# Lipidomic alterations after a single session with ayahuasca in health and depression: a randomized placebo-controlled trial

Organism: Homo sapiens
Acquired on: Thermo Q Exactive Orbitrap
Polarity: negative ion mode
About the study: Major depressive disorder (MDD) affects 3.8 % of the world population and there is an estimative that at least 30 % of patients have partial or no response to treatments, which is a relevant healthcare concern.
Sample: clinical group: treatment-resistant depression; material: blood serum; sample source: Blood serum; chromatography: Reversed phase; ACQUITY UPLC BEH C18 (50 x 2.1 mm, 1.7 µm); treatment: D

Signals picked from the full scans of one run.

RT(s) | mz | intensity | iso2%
397 | 580.362 | 1.0e5 | -
397 | 406.936 | 8.3e4 | -
397 | 161.045 | 7.0e4 | -
397 | 206.980 | 8.8e4 | -
397 | 357.192 | 8.0e4 | -
397 | 465.352 | 7.0e4 | -
398 | 141.011 | 2.6e5 | -
398 | 146.960 | 1.2e5 | -
398 | 280.236 | 9.4e4 | -
398 | 214.189 | 6.9e4 | -
399 | 216.918 | 1.5e5 | -
399 | 483.263 | 1.0e5 | -
399 | 145.087 | 8.8e4 | -
399 | 224.023 | 7.8e4 | -
399 | 139.007 | 7.3e4 | -
399 | 301.077 | 7.2e4 | -
400 | 163.040 | 1.1e5 | -
400 | 157.994 | 7.4e4 | -
400 | 237.950 | 8.4e4 | -
400 | 165.041 | 7.4e4 | -
400 | 274.962 | 7.4e4 | -
401 | 431.228 | 8.1e4 | -
401 | 396.146 | 7.7e4 | -
401 | 301.166 | 7.0e4 | -
402 | 146.971 | 1.4e5 | -
402 | 285.207 | 9.3e4 | -
402 | 229.045 | 8.3e4 | -
402 | 412.950 | 6.9e4 | -
402 | 136.863 | 7.9e4 | -
402 | 116.080 | 7.7e4 | -
402 | 188.972 | 7.4e4 | -
403 | 372.865 | 9.6e4 | -
403 | 344.999 | 9.3e4 | -
404 | 148.970 | 3.0e5 | -
404 | 142.910 | 1.0e5 | -
404 | 572.804 | 9.4e4 | -
405 | 216.920 | 1.1e5 | -
405 | 246.994 | 1.0e5 | -
405 | 140.973 | 9.3e4 | -
405 | 591.280 | 8.8e4 | -
405 | 364.928 | 8.8e4 | -
405 | 171.066 | 7.5e4 | -
407 | 522.238 | 8.0e4 | -
407 | 189.980 | 7.8e4 | -
407 | 508.357 | 7.1e4 | -
408 | 149.061 | 6.9e4 | -
408 | 147.013 | 7.1e4 | -
409 | 242.176 | 2.0e5 | -
409 | 393.905 | 1.2e5 | -
409 | 276.931 | 1.0e5 | -
409 | 407.282 | 7.6e4 | -
409 | 473.276 | 7.1e4 | -
410 | 259.155 | 9.0e4 | -
410 | 259.119 | 8.6e4 | -
410 | 123.056 | 8.1e4 | -
410 | 275.150 | 7.2e4 | -
410 | 403.197 | 6.9e4 | -
411 | 140.972 | 1.3e5 | -
411 | 168.030 | 8.5e4 | -
411 | 167.071 | 7.8e4 | -
411 | 319.034 | 7.1e4 | -
411 | 178.963 | 1.1e5 | -
411 | 391.306 | 8.9e4 | -
411 | 213.113 | 7.1e4 | -
412 | 233.979 | 8.5e4 | -
412 | 424.856 | 7.8e4 | -
413 | 469.885 | 1.5e5 | -
413 | 333.155 | 9.0e4 | -
414 | 146.960 | 1.3e5 | -
414 | 131.071 | 9.9e4 | -
414 | 128.035 | 6.9e4 | -
414 | 141.011 | 2.5e5 | -
414 | 415.197 | 7.4e4 | -
415 | 817.579 | 9.1e4 | -
415 | 231.087 | 7.9e4 | -
416 | 215.165 | 8.9e4 | -
416 | 125.043 | 8.3e4 | -
416 | 173.045 | 8.0e4 | -
416 | 361.012 | 7.5e4 | -
416 | 568.226 | 7.1e4 | -
416 | 225.113 | 8.5e4 | -
417 | 117.056 | 9.8e4 | -
417 | 165.041 | 9.1e4 | -
417 | 176.981 | 8.0e4 | -
418 | 141.061 | 1.3e5 | -
418 | 471.263 | 7.7e4 | -
418 | 490.873 | 7.3e4 | -
419 | 141.011 | 2.4e5 | -
419 | 356.977 | 1.0e5 | -
419 | 407.282 | 7.3e4 | -
420 | 275.026 | 1.0e5 | -
420 | 197.118 | 7.2e4 | -
420 | 145.087 | 8.3e4 | -
420 | 415.234 | 7.7e4 | -
420 | 113.024 | 6.9e4 | -
421 | 253.144 | 7.6e4 | -
422 | 508.357 | 7.8e4 | -
422 | 213.113 | 7.3e4 | -
422 | 375.166 | 7.3e4 | -
422 | 557.355 | 7.1e4 | -
422 | 141.011 | 2.5e5 | -
422 | 480.310 | 1.7e5 | -
422 | 347.878 | 8.6e4 | -
422 | 251.148 | 7.7e4 | -
422 | 127.996 | 7.2e4 | -
423 | 190.894 | 1.5e5 | -
423 | 530.302 | 1.5e5 | -
423 | 116.080 | 8.0e4 | -
423 | 249.150 | 7.9e4 | -
424 | 712.336 | 1.2e5 | -
424 | 125.900 | 9.4e4 | -
424 | 539.346 | 8.7e4 | -
424 | 229.045 | 8.0e4 | -
424 | 216.985 | 7.4e4 | -
424 | 457.998 | 7.2e4 | -
425 | 216.918 | 1.4e5 | -
425 | 146.972 | 1.4e5 | -
425 | 395.274 | 1.3e5 | -
425 | 393.278 | 4.2e5 | -
425 | 403.307 | 1.6e5 | -
425 | 236.953 | 1.1e5 | -
425 | 280.236 | 7.8e4 | -
425 | 285.134 | 7.0e4 | -
426 | 290.906 | 7.7e4 | -
426 | 294.179 | 7.6e4 | -
426 | 299.186 | 7.1e4 | -
426 | 122.025 | 7.0e4 | -
427 | 378.985 | 8.0e4 | -
427 | 217.020 | 8.0e4 | -
427 | 141.026 | 6.9e4 | -
428 | 140.972 | 1.2e5 | -
428 | 597.217 | 1.1e5 | -
428 | 387.203 | 8.7e4 | -
428 | 175.097 | 8.9e4 | -
428 | 345.155 | 7.0e4 | -
429 | 352.949 | 9.3e4 | -
429 | 614.984 | 8.3e4 | -
429 | 276.931 | 8.2e4 | -
429 | 343.176 | 7.5e4 | -
429 | 169.017 | 7.5e4 | -
429 | 291.008 | 7.4e4 | -
429 | 358.951 | 7.1e4 | -
430 | 270.899 | 1.2e5 | -
431 | 381.337 | 8.9e4 | -
431 | 513.303 | 8.5e4 | -
431 | 140.986 | 8.1e4 | -
431 | 139.007 | 6.8e4 | -
432 | 442.866 | 1.1e5 | -
432 | 817.579 | 9.1e4 | -
432 | 316.924 | 7.7e4 | -
432 | 123.056 | 7.1e4 | -
432 | 249.150 | 6.8e4 | -
433 | 365.889 | 1.3e5 | -
433 | 231.087 | 8.4e4 | -
433 | 237.950 | 8.3e4 | -
434 | 146.960 | 1.2e5 | -
434 | 407.265 | 1.2e5 | -
434 | 408.870 | 9.2e4 | -
434 | 403.197 | 9.1e4 | -
434 | 522.239 | 8.5e4 | -
434 | 424.856 | 7.4e4 | -
436 | 141.011 | 2.7e5 | -
436 | 375.166 | 7.2e4 | -
436 | 467.286 | 1.1e5 | -
436 | 149.061 | 8.7e4 | -
436 | 189.980 | 7.7e4 | -
436 | 282.252 | 7.4e4 | -
437 | 428.915 | 6.9e4 | -
439 | 465.342 | 1.8e5 | -
439 | 140.973 | 1.0e5 | -
439 | 569.222 | 7.8e4 | -
439 | 230.028 | 7.4e4 | -
439 | 219.999 | 7.0e4 | -
441 | 311.295 | 1.1e5 | -
441 | 512.838 | 7.9e4 | -
442 | 412.874 | 7.7e4 | -
442 | 169.017 | 7.4e4 | -
442 | 142.012 | 9.8e4 | -
442 | 221.999 | 9.3e4 | -
442 | 407.282 | 7.4e4 | -
442 | 237.950 | 7.2e4 | -
443 | 532.982 | 7.3e4 | -
443 | 315.181 | 7.1e4 | -
444 | 145.087 | 7.7e4 | -
445 | 125.900 | 1.1e5 | -
445 | 129.019 | 8.9e4 | -
445 | 287.045 | 8.7e4 | -
445 | 361.187 | 8.4e4 | -
445 | 167.071 | 8.1e4 | -
445 | 253.144 | 7.9e4 | -
445 | 283.155 | 7.8e4 | -
445 | 218.963 | 7.8e4 | -
446 | 301.078 | 1.0e5 | -
446 | 149.061 | 9.4e4 | -
446 | 452.072 | 8.9e4 | -
446 | 445.243 | 7.8e4 | -
446 | 343.176 | 7.3e4 | -
446 | 229.108 | 7.2e4 | -
447 | 216.917 | 1.3e5 | -
447 | 472.918 | 8.4e4 | -
447 | 275.026 | 8.3e4 | -
447 | 543.229 | 7.9e4 | -
448 | 280.974 | 3.0e5 | -
448 | 445.257 | 2.2e5 | -
448 | 593.277 | 1.9e5 | -
448 | 134.865 | 1.9e5 | -
448 | 259.119 | 9.1e4 | -
448 | 126.987 | 9.0e4 | -
448 | 185.028 | 8.0e4 | -
448 | 435.861 | 7.7e4 | -
448 | 412.950 | 7.1e4 | -
448 | 417.546 | 1.7e5 | -
448 | 510.329 | 1.4e5 | -
448 | 204.026 | 1.2e5 | -
448 | 100.934 | 1.1e5 | -
448 | 104.332 | 1.1e5 | -
448 | 431.229 | 1.0e5 | -
448 | 333.156 | 9.7e4 | -
448 | 136.863 | 7.6e4 | -
448 | 127.076 | 7.5e4 | -
448 | 153.092 | 6.9e4 | -
449 | 471.281 | 3.8e5 | -
449 | 141.011 | 2.7e5 | -
449 | 282.971 | 1.5e5 | -
449 | 417.090 | 1.5e5 | -
449 | 141.061 | 1.3e5 | -
449 | 217.088 | 1.3e5 | -
449 | 400.307 | 1.2e5 | -
449 | 381.337 | 1.0e5 | -
449 | 139.007 | 1.0e5 | -
449 | 155.005 | 9.5e4 | -
449 | 532.982 | 8.7e4 | -
449 | 375.166 | 8.6e4 | -
449 | 431.029 | 8.5e4 | -
449 | 172.106 | 7.5e4 | -
449 | 408.870 | 7.5e4 | -
449 | 191.108 | 7.2e4 | -
449 | 142.012 | 7.1e4 | -
449 | 298.247 | 7.1e4 | -
449 | 534.820 | 7.1e4 | -
450 | 591.280 | 4.7e5 | -
450 | 491.244 | 4.2e5 | -
450 | 513.302 | 3.0e5 | 50
450 | 531.284 | 1.7e5 | -
450 | 639.264 | 1.5e5 | -
450 | 417.101 | 1.4e5 | -
450 | 474.854 | 1.3e5 | -
450 | 319.034 | 1.1e5 | -
450 | 140.974 | 1.1e5 | -
450 | 187.134 | 1.1e5 | -
450 | 116.929 | 1.0e5 | -
450 | 282.252 | 9.9e4 | -
450 | 241.181 | 9.5e4 | -
450 | 169.017 | 9.2e4 | -
450 | 542.300 | 9.1e4 | -
450 | 415.234 | 8.6e4 | -
450 | 173.045 | 8.6e4 | -
450 | 224.023 | 8.5e4 | -
450 | 369.301 | 8.3e4 | -
450 | 459.260 | 8.2e4 | -
450 | 336.894 | 8.1e4 | -
450 | 407.283 | 7.6e4 | -
450 | 187.061 | 7.5e4 | -
450 | 110.085 | 7.4e4 | -
450 | 125.043 | 7.0e4 | -
450 | 301.129 | 6.9e4 | -
451 | 132.868 | 2.4e5 | -
451 | 209.004 | 1.2e5 | -
451 | 203.030 | 1.1e5 | -
451 | 347.878 | 9.5e4 | -
451 | 359.207 | 8.7e4 | -
451 | 298.156 | 8.2e4 | -
451 | 240.945 | 7.7e4 | -
451 | 155.108 | 1.5e5 | -
451 | 470.260 | 1.4e5 | -
451 | 159.975 | 1.0e5 | -
451 | 113.024 | 9.1e4 | -
451 | 213.113 | 7.9e4 | -
452 | 216.988 | 1.3e5 | -
452 | 171.066 | 9.9e4 | -
452 | 146.959 | 8.2e4 | -
452 | 218.963 | 7.5e4 | -
453 | 424.856 | 7.2e4 | -
454 | 190.894 | 1.2e5 | -
454 | 216.989 | 1.2e5 | -
454 | 269.013 | 1.1e5 | -
454 | 365.889 | 9.9e4 | -
455 | 165.041 | 8.5e4 | -
455 | 494.828 | 7.9e4 | -
456 | 141.011 | 2.5e5 | -
456 | 203.030 | 1.1e5 | -
456 | 146.960 | 1.1e5 | -
456 | 259.155 | 7.8e4 | -
457 | 146.972 | 1.4e5 | -
458 | 136.863 | 7.8e4 | -
458 | 603.251 | 7.1e4 | -
458 | 213.015 | 7.0e4 | -
459 | 197.963 | 1.5e5 | -
459 | 229.144 | 8.2e4 | -
459 | 225.113 | 7.5e4 | -
459 | 385.970 | 1.4e5 | -
459 | 118.041 | 8.5e4 | -
459 | 356.976 | 7.3e4 | -
460 | 408.869 | 1.0e5 | -
460 | 433.955 | 8.8e4 | -
460 | 301.166 | 7.8e4 | -
460 | 131.061 | 7.5e4 | -
461 | 140.973 | 9.9e4 | -
461 | 216.919 | 9.1e4 | -
462 | 188.035 | 1.3e5 | -
462 | 255.961 | 7.7e4 | -
462 | 146.960 | 1.1e5 | -
462 | 442.866 | 9.3e4 | -
462 | 161.046 | 9.2e4 | -
462 | 223.028 | 6.9e4 | -
462 | 117.019 | 6.8e4 | -
463 | 202.029 | 1.2e5 | -
463 | 415.233 | 8.5e4 | -
463 | 286.951 | 7.5e4 | -
464 | 127.076 | 7.5e4 | -
465 | 230.028 | 8.1e4 | -
465 | 283.192 | 7.9e4 | -
465 | 469.885 | 1.2e5 | -
465 | 396.146 | 9.3e4 | -
465 | 245.103 | 7.6e4 | -
465 | 197.118 | 7.1e4 | -
465 | 316.925 | 6.9e4 | -
466 | 171.020 | 9.8e4 | -
467 | 465.041 | 7.2e4 | -
467 | 140.986 | 7.0e4 | -
467 | 211.931 | 6.8e4 | -
468 | 641.387 | 2.6e5 | -
468 | 373.897 | 1.8e5 | -
468 | 372.865 | 9.3e4 | -
468 | 280.236 | 7.9e4 | -
468 | 361.187 | 7.6e4 | -
469 | 146.972 | 1.0e5 | -
469 | 287.045 | 7.9e4 | -
469 | 410.162 | 7.8e4 | -
470 | 430.835 | 1.1e5 | -
470 | 435.861 | 1.1e5 | -
470 | 227.092 | 7.7e4 | -
470 | 221.999 | 8.8e4 | -
470 | 183.033 | 8.4e4 | -
470 | 188.972 | 7.2e4 | -
471 | 227.129 | 9.7e4 | -
471 | 251.148 | 8.0e4 | -
471 | 376.892 | 8.0e4 | -
471 | 187.134 | 7.7e4 | -
472 | 255.960 | 1.1e5 | -
472 | 572.805 | 1.0e5 | -
472 | 389.182 | 8.8e4 | -
473 | 118.041 | 9.1e4 | -
473 | 301.129 | 8.5e4 | -
473 | 234.929 | 8.4e4 | -
473 | 549.259 | 7.2e4 | -
473 | 129.019 | 1.0e5 | -
473 | 415.233 | 9.6e4 | -
473 | 508.813 | 8.8e4 | -
474 | 275.026 | 1.0e5 | -
474 | 216.989 | 8.6e4 | -
474 | 289.129 | 7.7e4 | -
474 | 249.150 | 7.6e4 | -
474 | 183.005 | 7.3e4 | -
475 | 624.236 | 1.7e5 | -
475 | 255.124 | 9.7e4 | -
475 | 140.913 | 9.1e4 | -
475 | 359.207 | 7.8e4 | -
475 | 485.214 | 7.7e4 | -
475 | 393.171 | 7.4e4 | -
475 | 163.076 | 7.1e4 | -
476 | 580.362 | 2.1e5 | -
476 | 283.192 | 8.6e4 | -
476 | 182.989 | 8.5e4 | -
476 | 382.012 | 7.9e4 | -
476 | 141.011 | 2.7e5 | -
476 | 270.252 | 1.0e5 | -
476 | 475.254 | 9.7e4 | -
476 | 299.187 | 8.8e4 | -
476 | 341.196 | 8.7e4 | -
476 | 229.144 | 7.6e4 | -
476 | 371.171 | 7.4e4 | -
477 | 567.224 | 3.3e5 | -
478 | 425.053 | 1.3e5 | -
479 | 137.027 | 3.8e5 | -
479 | 316.925 | 1.0e5 | -
479 | 417.340 | 9.7e4 | -
479 | 169.017 | 9.5e4 | -
479 | 332.884 | 7.7e4 | -
479 | 556.302 | 7.6e4 | -
480 | 217.013 | 2.0e5 | -
480 | 598.219 | 1.3e5 | -
480 | 141.024 | 1.1e5 | -
480 | 762.585 | 1.1e5 | -
480 | 283.155 | 8.2e4 | -
480 | 330.947 | 8.0e4 | -
481 | 599.215 | 1.3e5 | -
481 | 257.240 | 1.0e5 | -
481 | 168.030 | 9.8e4 | -
482 | 465.578 | 1.7e5 | -
